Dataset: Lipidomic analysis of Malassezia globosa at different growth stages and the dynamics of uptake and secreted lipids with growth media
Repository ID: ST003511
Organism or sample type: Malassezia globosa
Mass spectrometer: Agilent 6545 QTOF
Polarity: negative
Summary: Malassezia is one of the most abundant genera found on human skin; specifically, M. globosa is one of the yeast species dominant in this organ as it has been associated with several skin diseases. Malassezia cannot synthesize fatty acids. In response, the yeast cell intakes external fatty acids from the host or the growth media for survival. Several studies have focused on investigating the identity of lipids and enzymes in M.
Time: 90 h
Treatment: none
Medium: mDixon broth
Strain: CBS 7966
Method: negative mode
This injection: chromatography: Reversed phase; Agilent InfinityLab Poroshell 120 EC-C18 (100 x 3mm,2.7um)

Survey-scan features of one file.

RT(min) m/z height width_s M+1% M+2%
16.13 262.039 9.5e2 5 - -
16.14 230.014 8.8e2 19 - -
16.14 155.017 9.9e2 5 - -
16.14 490.316 8.4e2 5 - -
16.15 160.012 1.0e3 3 - -
16.16 109.041 9.8e2 2 - -
16.16 245.028 9.1e2 10 - -
16.17 177.003 1.1e3 5 - -
16.17 276.019 1.0e3 1 - -
16.17 201.055 9.8e2 11 - -
16.17 161.024 8.4e2 1 - -
16.18 235.023 1.3e3 2 - -
16.19 614.526 1.0e3 4 - -
16.19 218.053 9.4e2 8 - -
16.20 613.523 1.4e3 5 - -
16.20 154.973 8.7e2 6 - -
16.22 659.527 1.1e3 6 - -
16.22 501.313 1.0e3 4 - -
16.23 501.326 9.2e2 9 - -
16.23 104.021 8.3e2 9 - -
16.24 533.317 8.7e2 18 - -
16.24 118.996 8.7e2 14 - -
16.25 221.024 8.8e2 27 - -
16.27 182.989 1.3e3 9 - -
16.28 429.285 1.1e3 2 - -
16.28 501.306 1.0e3 9 - -
16.28 219.027 1.2e3 2 - -
16.28 136.863 9.0e2 2 - -
16.29 128.998 1.3e3 8 - -
16.29 109.041 8.5e2 3 - -
16.29 233.030 9.6e2 11 - -
16.29 193.011 8.5e2 13 - -
16.30 116.929 1.5e3 2 - -
16.31 148.008 1.3e3 4 - -
16.31 177.001 1.2e3 7 - -
16.31 159.021 1.1e3 5 - -
16.32 219.011 9.8e2 2 - -
16.34 247.025 1.3e3 12 - -
16.35 160.008 1.1e3 15 - -
16.36 107.025 9.4e2 5 - -
16.36 490.317 8.6e2 12 - -
16.37 104.001 1.2e3 2 - -
16.37 186.957 1.0e3 9 - -
16.39 230.014 1.0e3 4 - -
16.39 159.033 8.8e2 16 - -
16.39 278.033 8.7e2 2 - -
16.39 262.039 8.3e2 20 - -
16.39 217.014 9.4e2 3 - -
16.40 429.285 9.5e2 6 - -
16.40 216.016 8.4e2 6 - -
16.40 158.025 8.3e2 3 - -
16.41 176.005 1.0e3 2 - -
16.42 218.013 9.2e2 4 - -
16.42 556.372 8.3e2 21 - -
16.43 176.020 1.1e3 4 - -
16.43 192.015 9.1e2 20 - -
16.44 174.024 1.5e3 4 - -
16.44 501.325 1.0e3 3 - -
16.44 136.862 9.3e2 11 - -
16.44 474.312 8.3e2 4 - -
16.44 139.008 1.6e3 2 - -
16.44 429.303 1.3e3 20 - -
16.44 246.064 1.2e3 8 - -
16.44 129.001 1.2e3 5 - -
16.44 159.022 9.5e2 13 - -
16.45 429.285 9.4e2 6 - -
16.45 146.012 1.7e3 7 - -
16.45 163.003 9.9e2 13 - -
16.46 109.041 8.7e2 6 - -
16.46 104.021 8.3e2 2 - -
16.47 284.269 1.2e3 6 - -
16.47 461.330 1.1e3 7 - -
16.47 193.013 8.6e2 8 - -
16.48 118.996 1.1e3 10 - -
16.48 290.016 1.0e3 2 - -
16.48 189.023 9.7e2 6 - -
16.48 275.020 8.3e2 7 - -
16.48 501.306 1.0e3 4 - -
16.48 543.315 9.6e2 2 - -
16.48 561.329 8.6e2 8 - -
16.49 746.616 1.9e3 12 - -
16.49 607.460 1.0e3 18 43 -
16.49 231.013 1.2e3 5 - -
16.50 263.036 1.1e3 8 - -
16.50 418.326 9.6e2 7 - -
16.51 170.832 1.5e3 2 - -
16.51 1027.867 9.4e2 11 - -
16.52 443.350 1.5e3 3 - -
16.52 452.296 1.1e3 7 - -
16.52 245.028 9.0e2 7 - -
16.52 312.173 8.7e2 8 - -
16.52 413.309 9.6e2 16 - -
16.52 557.334 9.0e2 8 - -
16.52 219.011 8.9e2 4 - -
16.53 474.313 8.8e2 13 - -
16.53 160.009 9.7e2 5 - -
16.53 725.643 9.2e2 6 46 -
16.54 415.322 1.4e3 7 - -
16.54 381.233 9.6e2 10 - -
16.55 657.395 8.9e2 5 - -
16.55 217.012 8.4e2 9 - -
16.57 128.999 1.4e3 12 - -
16.57 501.308 1.1e3 6 35 -
16.57 1027.873 9.9e2 3 - -
16.59 162.006 1.1e3 3 - -
16.60 102.005 1.1e3 4 - -
16.60 263.035 8.6e2 11 - -
16.60 172.830 1.1e3 3 - -
16.60 231.014 9.9e2 2 - -
16.60 158.036 8.6e2 23 - -
16.61 429.286 1.2e3 18 - -
16.61 560.330 8.9e2 43 - -
16.62 219.011 9.1e2 5 - -
16.63 161.004 1.3e3 2 - -
16.64 175.021 1.6e3 4 - -
16.64 658.518 9.4e2 9 - -
16.64 728.506 1.3e3 6 42 -
16.64 754.517 9.2e2 4 - -
16.65 755.515 1.0e3 6 - -
16.67 223.028 1.2e3 8 - -
16.67 490.322 1.0e3 6 - -
16.67 107.025 8.4e2 6 - -
16.67 161.007 8.4e2 4 - -
16.67 501.326 8.3e2 4 - -
16.67 248.025 1.4e3 7 - -
16.68 726.505 1.5e3 7 - -
16.69 186.957 1.5e3 3 - -
16.69 472.315 1.1e3 5 - -
16.69 165.041 1.9e3 3 - -
16.69 313.079 1.7e3 5 28 -
16.69 246.026 1.4e3 7 - -
16.70 155.017 9.2e2 3 - -
16.70 247.024 1.1e3 29 - -
16.70 189.022 1.0e3 7 - -
16.70 1318.301 9.0e2 4 - -
16.72 235.023 1.1e3 11 - -
16.72 176.020 1.0e3 16 - -
16.73 262.039 8.5e2 7 - -
16.74 173.010 1.1e3 6 - -
16.76 201.055 8.5e2 6 - -
16.77 189.023 8.6e2 5 - -
16.79 128.001 1.7e3 2 - -
16.79 234.026 1.3e3 3 - -
16.79 490.319 9.7e2 12 - -
16.79 177.016 1.1e3 7 - -
16.79 192.015 9.4e2 13 - -
16.79 458.318 9.2e2 26 - -
16.80 145.015 9.4e2 4 - -
16.80 504.322 8.6e2 16 - -
16.80 231.011 9.6e2 4 - -
16.80 245.029 8.5e2 12 - -
16.81 161.004 1.0e3 23 - -
16.81 207.011 1.4e3 3 - -
16.81 503.322 1.1e3 15 - -
16.82 217.013 9.9e2 4 - -
16.83 478.320 1.1e3 3 - -
16.83 428.308 8.9e2 3 - -
16.84 231.014 1.1e3 8 - -
16.84 502.325 1.1e3 12 - -
16.84 202.999 8.7e2 6 - -
16.85 501.307 8.4e2 5 - -
16.85 513.329 1.5e3 10 - -
16.86 144.054 8.5e2 4 - -
16.86 119.025 9.1e2 11 - -
16.87 1228.286 1.3e3 5 82 65
16.87 160.009 8.8e2 15 - -
16.87 262.038 8.5e2 5 - -
16.88 220.028 1.2e3 4 - -
16.89 1227.285 1.2e3 6 - -
16.89 462.313 1.2e3 18 - -
16.89 231.011 1.0e3 3 - -
16.90 193.012 8.8e2 12 - -
16.91 102.005 8.8e2 7 - -
16.92 339.328 8.3e2 3 - -
16.94 1197.238 1.0e3 5 88 82
16.94 533.331 9.3e2 8 - -
16.98 246.026 1.5e3 7 - -
16.98 235.023 1.2e3 15 - -
16.98 231.014 1.0e3 9 - -
16.99 474.311 1.1e3 7 - -
16.99 201.055 1.0e3 12 - -
16.99 192.015 1.2e3 16 - -
16.99 218.014 9.1e2 10 - -
17.01 189.022 1.2e3 3 - -
17.02 326.187 1.6e3 2 - -
17.02 216.016 9.3e2 3 - -
17.02 1181.297 9.3e2 5 - -
17.03 461.332 1.1e3 7 - -
17.03 148.008 1.1e3 7 - -
17.03 500.310 1.0e3 5 - -
17.03 102.005 8.6e2 2 - -
17.04 429.304 1.6e3 17 28 -
17.04 163.003 1.2e3 3 - -
17.04 123.902 1.1e3 4 - -
17.04 1182.297 9.2e2 8 68 -
17.05 532.320 1.5e3 21 43 -
17.05 413.307 9.3e2 5 - -
17.05 154.984 8.3e2 5 - -
17.06 134.865 1.5e3 8 - -
17.06 457.296 8.4e2 3 - -
17.06 125.900 1.0e3 5 - -
17.07 149.004 1.6e3 7 - -
17.07 461.330 9.4e2 2 - -
17.07 216.016 9.1e2 7 - -
17.07 200.059 8.5e2 14 - -
17.08 557.370 9.4e2 9 45 -
17.09 429.286 1.1e3 9 - -
17.09 490.324 1.0e3 4 - -
17.09 218.052 9.7e2 19 - -
17.10 190.019 1.7e3 3 - -
17.11 559.329 1.8e3 44 - -
17.11 128.998 1.8e3 2 - -
17.11 145.049 9.8e2 8 - -
17.11 109.040 9.5e2 12 - -
17.11 221.024 9.4e2 4 - -
17.12 461.331 9.6e2 5 - -
17.12 428.307 8.9e2 7 - -
17.12 527.450 8.3e2 7 - -
17.14 129.001 1.1e3 6 - -
17.14 517.322 1.9e3 37 - -
17.14 230.014 1.0e3 8 - -
17.15 105.017 1.4e3 7 - -
17.15 557.366 8.4e2 5 - -
17.16 246.065 1.5e3 7 - -
17.16 257.938 1.1e3 3 - -
17.16 248.025 1.6e3 7 - -
17.16 501.308 1.1e3 5 - -
17.18 159.022 1.0e3 9 - -
17.18 161.005 9.0e2 5 - -
17.19 176.020 9.3e2 6 - -
17.20 335.014 1.3e3 8 - -
17.20 175.873 1.2e3 8 - -
17.20 233.029 1.0e3 4 - -
17.21 462.317 1.0e3 3 - -
17.21 168.836 1.1e3 5 - -
17.23 284.269 8.4e2 6 - -
17.24 162.007 9.3e2 9 - -
17.24 144.053 8.7e2 4 - -
17.24 249.021 1.5e3 4 - -
17.25 161.003 1.2e3 3 - -
17.26 230.014 8.6e2 4 - -
17.27 247.026 1.2e3 1 - -
17.27 134.895 1.2e3 2 - -
17.27 501.319 8.6e2 6 - -
17.27 218.015 1.1e3 3 - -
17.27 125.899 1.0e3 10 - -
17.27 245.029 8.7e2 8 - -
17.27 185.011 8.5e2 4 - -
17.29 219.028 1.4e3 8 - -
17.30 182.988 1.2e3 6 - -
17.30 118.997 1.4e3 11 - -
17.30 457.318 1.0e3 2 - -
17.30 504.322 8.7e2 34 - -
17.31 231.012 1.0e3 4 - -
17.31 533.316 8.8e2 12 - -
17.31 177.002 1.2e3 6 - -
17.32 186.007 1.6e3 6 - -
17.33 217.035 1.0e3 5 - -
17.34 159.021 1.0e3 8 - -
17.34 452.296 9.7e2 5 - -
17.35 116.929 1.8e3 2 - -
17.38 501.324 1.0e3 10 - -
17.39 249.020 1.3e3 3 - -
17.39 461.331 1.1e3 12 - -
17.41 119.025 1.1e3 2 - -
17.42 460.333 9.4e2 4 - -
17.42 172.831 1.3e3 9 - -
17.42 176.005 9.0e2 8 - -
17.43 162.006 9.3e2 2 - -
17.46 149.004 1.4e3 8 - -
17.46 490.320 1.1e3 13 - -
17.46 529.323 1.1e3 15 - -
17.46 505.317 9.3e2 6 - -
17.47 218.053 1.2e3 3 - -
17.47 1138.267 8.3e2 4 96 -
17.48 173.010 9.6e2 15 - -
17.49 177.016 1.1e3 3 - -
17.50 160.011 9.3e2 2 - -
17.50 109.041 8.8e2 2 - -
17.50 462.314 1.3e3 17 - -
17.50 104.001 1.3e3 2 - -
17.50 246.027 1.2e3 7 - -
17.50 192.015 1.2e3 3 - -
17.52 176.020 1.3e3 2 - -
17.52 161.005 1.1e3 18 - -
17.52 125.900 9.3e2 4 - -
17.52 160.009 8.6e2 3 - -
17.53 247.028 1.3e3 2 - -
17.54 136.862 9.9e2 6 - -
17.54 557.334 9.0e2 17 - -
17.55 262.039 9.1e2 7 - -
17.56 246.065 9.8e2 12 - -
17.56 193.012 8.9e2 12 - -
17.56 202.998 8.6e2 6 - -
17.57 112.007 1.5e3 5 - -
17.57 247.024 8.6e2 5 - -
17.59 220.028 1.2e3 7 - -
17.59 1030.818 9.7e2 5 - -
17.60 129.004 1.1e3 4 - -
17.60 219.012 8.3e2 3 - -
17.61 1029.815 1.3e3 5 - -
17.61 223.029 1.6e3 5 - -
17.61 160.008 8.9e2 2 - -
17.62 1390.322 1.2e3 5 96 84
17.62 263.035 8.7e2 20 - -
17.63 982.990 1.9e3 10 - -
17.63 235.024 1.1e3 6 - -
17.64 247.027 8.5e2 7 - -
17.65 139.008 1.5e3 3 - -
17.65 637.592 9.1e2 9 - -
17.66 170.833 1.1e3 6 - -
17.66 217.013 8.5e2 14 - -
17.67 265.149 1.2e3 6 - -
17.67 145.049 1.0e3 4 - -
17.67 312.173 8.7e2 18 - -
17.68 221.024 9.4e2 9 - -
17.70 381.232 9.5e2 1 - -
17.71 453.291 9.5e2 8 - -
17.71 458.318 9.6e2 13 - -
17.72 730.621 1.1e3 11 - -
17.72 161.005 1.1e3 8 - -
17.73 983.842 9.0e2 4 75 -
17.74 186.007 1.9e3 5 - -
17.74 415.322 1.6e3 27 - -
17.74 452.295 1.2e3 7 - -
17.74 713.623 1.0e3 8 - -
17.74 218.052 8.9e2 5 - -
17.74 257.937 8.3e2 8 - -
17.75 559.317 1.1e3 3 - -
17.75 457.300 8.6e2 16 - -
17.75 1175.779 1.4e3 12 68 31
17.75 173.009 8.4e2 13 - -
17.75 255.234 8.3e2 30 - -
17.76 321.212 9.0e2 3 - -
17.76 119.025 1.1e3 4 - -
17.76 641.553 8.7e2 7 - -
17.77 714.628 8.8e2 11 - -
17.78 340.205 8.6e2 16 - -
17.79 443.351 1.5e3 10 - -
17.80 109.041 1.1e3 3 - -
17.80 246.025 8.7e2 5 - -
17.81 202.003 8.9e2 6 - -
17.81 145.049 1.0e3 5 - -
17.81 518.322 8.3e2 11 - -
17.82 233.029 8.3e2 18 - -
17.83 155.017 8.3e2 5 - -
17.83 118.996 1.5e3 4 - -
17.84 207.011 1.4e3 4 - -
17.85 216.016 1.1e3 5 - -
17.85 246.027 9.9e2 7 - -
17.85 607.460 9.0e2 19 - -
17.86 161.005 9.9e2 6 - -
17.87 232.012 1.5e3 6 - -
17.87 149.005 1.4e3 3 - -
17.87 445.319 1.2e3 33 - -
17.87 1301.305 1.2e3 5 - -
17.87 119.025 8.6e2 8 - -
17.88 202.997 1.7e3 2 - -
17.88 218.013 9.9e2 5 - -
17.88 219.010 9.6e2 3 - -
17.88 249.003 8.7e2 4 - -
17.88 1303.302 9.5e2 6 94 64
17.89 503.321 1.2e3 17 - -
17.89 189.022 9.4e2 12 - -
17.90 192.015 1.1e3 11 - -
17.90 1302.303 1.4e3 5 - -
17.90 219.029 1.3e3 4 - -
17.91 381.233 9.1e2 6 - -
17.91 118.000 8.3e2 3 - -
17.93 139.007 1.6e3 10 - -
17.94 218.052 1.3e3 2 - -
17.94 1271.258 1.1e3 5 113 -
17.95 190.019 1.8e3 3 - -
17.95 134.895 9.2e2 3 - -
17.95 457.299 8.6e2 5 - -
17.95 443.319 8.5e2 6 - -
17.95 173.010 8.4e2 17 - -
17.96 461.330 1.2e3 7 - -
17.97 218.032 1.3e3 8 - -
17.98 502.324 9.5e2 10 - -
17.99 175.021 1.5e3 5 - -
17.99 265.149 1.1e3 9 - -
17.99 177.003 9.9e2 9 - -
18.00 128.002 1.1e3 5 - -
18.00 200.023 9.6e2 6 - -
18.01 102.005 1.1e3 7 - -
18.01 246.025 1.0e3 5 - -
18.01 665.553 1.2e3 4 - -
18.01 217.013 9.8e2 6 - -
18.02 501.308 1.1e3 22 - -
18.02 453.292 8.7e2 6 - -
18.02 219.048 1.2e3 2 - -
18.02 501.323 9.1e2 10 - -
18.02 297.153 8.9e2 7 - -
18.03 168.836 8.4e2 14 - -
18.03 144.051 8.4e2 4 - -
18.05 1256.316 9.3e2 5 91 -
18.05 118.000 8.8e2 11 - -
18.06 142.925 1.3e3 3 - -
18.06 145.049 9.6e2 2 - -
